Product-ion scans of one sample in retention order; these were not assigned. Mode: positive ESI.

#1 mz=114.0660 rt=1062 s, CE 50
# vs (>50%)
44.0495 72.0809 114.0665
# s (20-50%)
97.0843
# m (5-20%)
73.9951

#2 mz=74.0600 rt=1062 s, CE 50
# vs (>50%)
46.0651

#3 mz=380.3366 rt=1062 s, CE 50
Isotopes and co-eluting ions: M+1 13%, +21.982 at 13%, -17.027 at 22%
# vs (>50%)
68.6777 74.8488 84.7403 102.0725 268.9801 269.7137 304.5692

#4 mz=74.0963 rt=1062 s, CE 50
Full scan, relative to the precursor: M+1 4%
# vs (>50%)
74.0964
# m (5-20%)
46.0651

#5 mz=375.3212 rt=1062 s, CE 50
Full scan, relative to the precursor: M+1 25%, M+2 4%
# vs (>50%)
80.8460 281.3550 321.2281

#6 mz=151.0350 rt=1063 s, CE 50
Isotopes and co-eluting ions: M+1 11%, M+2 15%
# vs (>50%)
45.0335 82.0138 128.0194
# s (20-50%)
86.9927 110.0085

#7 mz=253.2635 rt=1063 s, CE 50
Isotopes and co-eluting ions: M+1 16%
# vs (>50%)
94.0250 149.6395 253.2641

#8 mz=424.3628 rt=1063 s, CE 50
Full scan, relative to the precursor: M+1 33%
# vs (>50%)
51.7779 55.4048 111.0882 113.3887 246.7171

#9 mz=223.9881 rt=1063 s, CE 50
# vs (>50%)
75.0583 100.5281 168.9137

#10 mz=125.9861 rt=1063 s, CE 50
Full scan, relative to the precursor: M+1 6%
# vs (>50%)
45.6307 58.9244 81.8167 85.9373 95.2681 100.5242 112.9062 114.5980

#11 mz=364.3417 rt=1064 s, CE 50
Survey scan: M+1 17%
# vs (>50%)
58.9202 64.9853 111.8478 329.2118

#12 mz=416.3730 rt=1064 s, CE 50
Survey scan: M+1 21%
# vs (>50%)
53.6496 65.0100 67.1462 69.2463 146.8569 250.6946 308.9456

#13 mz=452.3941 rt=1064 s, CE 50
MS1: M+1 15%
# vs (>50%)
63.8560 243.5756

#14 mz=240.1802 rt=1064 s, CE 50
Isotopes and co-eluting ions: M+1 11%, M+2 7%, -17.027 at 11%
# vs (>50%)
51.4160 59.6395 138.4485 144.5252 182.7296 234.5637

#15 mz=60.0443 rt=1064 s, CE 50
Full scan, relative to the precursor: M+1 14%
# vs (>50%)
60.0444
# s (20-50%)
43.0178
# w (<5%)
42.0338

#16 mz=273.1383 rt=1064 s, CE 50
# vs (>50%)
180.0816 273.1363
# s (20-50%)
150.1902 162.8538 167.0730

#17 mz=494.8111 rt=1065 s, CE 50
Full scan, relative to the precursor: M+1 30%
# vs (>50%)
54.1106 72.0929 73.9645 104.3805 137.2276 147.3351 160.5578 223.2785

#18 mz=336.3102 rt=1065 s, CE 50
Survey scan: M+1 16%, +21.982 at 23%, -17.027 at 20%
# vs (>50%)
51.4860 61.6638 77.4356 169.0197 311.8964

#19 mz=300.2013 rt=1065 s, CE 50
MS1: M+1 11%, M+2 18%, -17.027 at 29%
# vs (>50%)
57.9241 59.8201 68.4707 71.3593 85.2992 88.1072 91.6617 169.5594 181.3009

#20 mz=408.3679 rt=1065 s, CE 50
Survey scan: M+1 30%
# vs (>50%)
55.8450 86.5141 102.8829 132.1842 193.2312 271.6977

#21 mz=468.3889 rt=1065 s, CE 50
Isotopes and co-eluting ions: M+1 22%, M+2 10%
# vs (>50%)
57.9842 258.7911 302.8810 448.9003

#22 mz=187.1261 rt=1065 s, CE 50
# vs (>50%)
118.9673 119.9753
# s (20-50%)
46.3925 53.7606 60.9385 116.5474

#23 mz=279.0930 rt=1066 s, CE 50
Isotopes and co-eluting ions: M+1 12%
# vs (>50%)
68.0186 79.9855 126.9419 190.2129 279.0903

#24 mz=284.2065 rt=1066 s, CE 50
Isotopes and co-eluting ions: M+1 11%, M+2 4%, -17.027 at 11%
# vs (>50%)
57.3937 140.6220 254.3335

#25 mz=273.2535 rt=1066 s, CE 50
# vs (>50%)
75.9618 80.0976 180.0809 262.9315

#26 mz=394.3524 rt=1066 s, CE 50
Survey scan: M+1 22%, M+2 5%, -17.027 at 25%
# vs (>50%)
52.1043 129.8721 141.9086 323.2576

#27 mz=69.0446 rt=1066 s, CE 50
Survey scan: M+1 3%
# vs (>50%)
69.0446
# m (5-20%)
59.7741

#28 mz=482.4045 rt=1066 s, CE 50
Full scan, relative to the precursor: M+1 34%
# vs (>50%)
53.8293 55.5715 56.8541 76.6892 377.7375

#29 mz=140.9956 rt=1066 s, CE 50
# vs (>50%)
41.8319 58.9326 117.9701

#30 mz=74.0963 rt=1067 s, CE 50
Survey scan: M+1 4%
# vs (>50%)
74.0964
# m (5-20%)
46.0651

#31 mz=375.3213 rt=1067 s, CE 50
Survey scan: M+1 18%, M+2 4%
# vs (>50%)
62.3417 70.2921 83.0692 106.4254 119.3266 247.8230 313.2747

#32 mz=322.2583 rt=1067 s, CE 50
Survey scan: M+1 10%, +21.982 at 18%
# vs (>50%)
57.1973 57.8717 70.7046 89.5428 108.9379 110.5318 147.6552 159.9636 228.4359

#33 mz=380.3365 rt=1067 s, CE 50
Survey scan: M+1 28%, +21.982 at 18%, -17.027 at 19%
# vs (>50%)
50.9932 51.7679 53.6681 76.1529 78.1656 94.5135 120.8939 279.6055 288.8114

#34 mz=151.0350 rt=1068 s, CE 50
# vs (>50%)
45.0334
# s (20-50%)
50.3182 68.6585 73.6588 94.6759 99.3672 106.2110

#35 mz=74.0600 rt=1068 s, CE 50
# vs (>50%)
46.0651
# m (5-20%)
74.0599

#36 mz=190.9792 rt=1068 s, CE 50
# vs (>50%)
63.2883 90.0197 94.8995

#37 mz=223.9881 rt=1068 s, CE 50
# vs (>50%)
108.7967 139.4892 191.7236 220.1455

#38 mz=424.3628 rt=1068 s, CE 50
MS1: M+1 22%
# vs (>50%)
94.5182 101.4353 254.9821

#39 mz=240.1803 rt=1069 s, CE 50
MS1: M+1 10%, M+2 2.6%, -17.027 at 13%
# vs (>50%)
66.2797 135.2808 137.0242 171.0419

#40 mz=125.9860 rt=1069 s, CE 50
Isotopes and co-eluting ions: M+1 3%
# vs (>50%)
52.4782 81.1250

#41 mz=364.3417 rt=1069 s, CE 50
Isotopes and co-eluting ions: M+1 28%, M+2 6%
# vs (>50%)
56.3129 100.5110 142.3690

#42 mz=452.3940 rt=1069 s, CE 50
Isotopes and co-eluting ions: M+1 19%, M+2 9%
# vs (>50%)
138.9935 142.0673 174.1718 239.2710

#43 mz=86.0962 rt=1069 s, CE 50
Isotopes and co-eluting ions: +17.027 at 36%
# vs (>50%)
86.0966
# s (20-50%)
67.1581

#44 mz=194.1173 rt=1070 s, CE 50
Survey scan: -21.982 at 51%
# vs (>50%)
135.0439 194.1171
# s (20-50%)
58.0652 107.0489

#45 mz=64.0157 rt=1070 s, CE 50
# vs (>50%)
40.0111 40.6981 41.1440 43.7031 44.3300 46.3752 46.5305 46.5420 46.5988 46.9968 47.9927 49.6497 49.9813 50.0491 50.5525 53.8709 56.9773 61.8551

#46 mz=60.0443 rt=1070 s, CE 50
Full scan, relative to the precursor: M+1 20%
# vs (>50%)
60.0443
# s (20-50%)
43.0178
# w (<5%)
42.0338

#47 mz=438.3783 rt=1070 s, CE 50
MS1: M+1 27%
# vs (>50%)
53.4403 129.5058 191.4917 291.3447

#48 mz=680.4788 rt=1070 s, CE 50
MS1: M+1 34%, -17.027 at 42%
# vs (>50%)
106.0760 112.8941 202.8060 332.0273

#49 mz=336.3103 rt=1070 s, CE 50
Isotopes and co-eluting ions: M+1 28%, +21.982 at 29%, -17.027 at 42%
# vs (>50%)
58.6427 98.4601 134.7508

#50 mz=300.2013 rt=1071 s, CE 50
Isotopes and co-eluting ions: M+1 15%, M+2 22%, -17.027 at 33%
# vs (>50%)
86.8345 87.8428 125.3243 150.9547 167.7867 189.2640 202.8761 237.3937 239.7150

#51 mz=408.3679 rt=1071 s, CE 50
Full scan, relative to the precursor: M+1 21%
# vs (>50%)
96.9293 175.0246 316.2106 365.7368

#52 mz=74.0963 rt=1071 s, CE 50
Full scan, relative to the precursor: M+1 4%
# vs (>50%)
74.0964
# m (5-20%)
46.0651

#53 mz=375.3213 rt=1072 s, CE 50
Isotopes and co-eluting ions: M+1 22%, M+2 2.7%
# vs (>50%)
51.3351 56.9522 61.1790 68.4169 81.3117 166.9286 205.2923 280.3866 345.5692 373.0592

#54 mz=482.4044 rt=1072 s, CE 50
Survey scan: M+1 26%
# vs (>50%)
89.0596 294.3397 339.2310 424.5747

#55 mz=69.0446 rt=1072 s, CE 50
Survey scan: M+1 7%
# vs (>50%)
69.0448
# m (5-20%)
48.5721 50.6540 61.5508

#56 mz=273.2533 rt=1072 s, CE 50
# vs (>50%)
50.1855 53.6291 58.0103 94.4352 94.4501

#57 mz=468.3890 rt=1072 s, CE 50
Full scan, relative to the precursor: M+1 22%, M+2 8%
# vs (>50%)
52.3097 62.8829 68.6424 73.6346 85.3585 88.5081 94.5478 156.6307 424.3452

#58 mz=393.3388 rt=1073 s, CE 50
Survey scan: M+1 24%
# vs (>50%)
322.2520
# s (20-50%)
67.1703 78.6453 95.3170 140.6497 164.1913 171.4269 251.1718 267.3686
# m (5-20%)
61.6173

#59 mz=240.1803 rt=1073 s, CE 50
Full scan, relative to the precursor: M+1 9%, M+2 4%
# vs (>50%)
77.5889 103.6857 117.2131 121.6169 159.1828

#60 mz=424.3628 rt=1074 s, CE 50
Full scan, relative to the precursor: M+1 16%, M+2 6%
# vs (>50%)
53.1839 77.6116 91.2387 92.0739 113.6654 137.5761 171.8265 331.1567

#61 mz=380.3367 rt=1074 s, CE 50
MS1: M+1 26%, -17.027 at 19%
# vs (>50%)
53.8768 54.9385 61.8134 93.1365 94.4907 142.5192 197.9751 245.9061

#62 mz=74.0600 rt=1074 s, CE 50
# vs (>50%)
46.0651
# m (5-20%)
74.0600

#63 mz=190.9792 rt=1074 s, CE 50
# vs (>50%)
62.2603 82.8639 86.1259 106.8272

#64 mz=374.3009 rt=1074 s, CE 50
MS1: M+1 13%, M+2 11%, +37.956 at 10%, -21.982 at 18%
# vs (>50%)
61.9467 94.8823 177.8294 190.8567

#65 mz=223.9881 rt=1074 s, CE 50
# vs (>50%)
83.3667 83.8069 107.3457

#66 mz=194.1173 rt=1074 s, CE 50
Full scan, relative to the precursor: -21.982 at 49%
# vs (>50%)
135.0439 194.1174
# s (20-50%)
58.0653 107.0495
# m (5-20%)
57.9038

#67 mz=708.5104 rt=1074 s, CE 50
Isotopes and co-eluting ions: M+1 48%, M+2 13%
# vs (>50%)
327.0784 383.1412 495.2660 551.3307
# s (20-50%)
439.2055 607.3929
# m (5-20%)
268.1633 412.6812 417.9105

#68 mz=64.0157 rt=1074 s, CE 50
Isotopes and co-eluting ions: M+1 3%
# vs (>50%)
42.8433 49.0257 50.0361 52.3265 57.9033

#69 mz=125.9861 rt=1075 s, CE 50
# vs (>50%)
46.9510 81.1013 81.9399 112.0272

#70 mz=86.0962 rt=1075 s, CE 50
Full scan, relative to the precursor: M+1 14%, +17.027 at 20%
# vs (>50%)
49.6089 86.0963

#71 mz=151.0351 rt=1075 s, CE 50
# vs (>50%)
45.0335
# s (20-50%)
46.0642 89.1182 129.9081 131.8559

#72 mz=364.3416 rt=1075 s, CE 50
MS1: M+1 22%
# vs (>50%)
55.8695 94.7769 132.7802 300.2024

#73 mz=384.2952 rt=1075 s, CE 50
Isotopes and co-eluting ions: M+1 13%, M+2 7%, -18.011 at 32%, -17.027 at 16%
# vs (>50%)
152.9060 155.3298 211.8787 213.9105 258.4157 283.4781

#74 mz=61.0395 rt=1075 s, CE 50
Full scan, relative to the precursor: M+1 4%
# vs (>50%)
61.0396
# m (5-20%)
41.6071 44.0131 53.2990 59.4396

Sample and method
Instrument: Thermo Orbitrap Exploris 240
Sample: run type: blank
Title: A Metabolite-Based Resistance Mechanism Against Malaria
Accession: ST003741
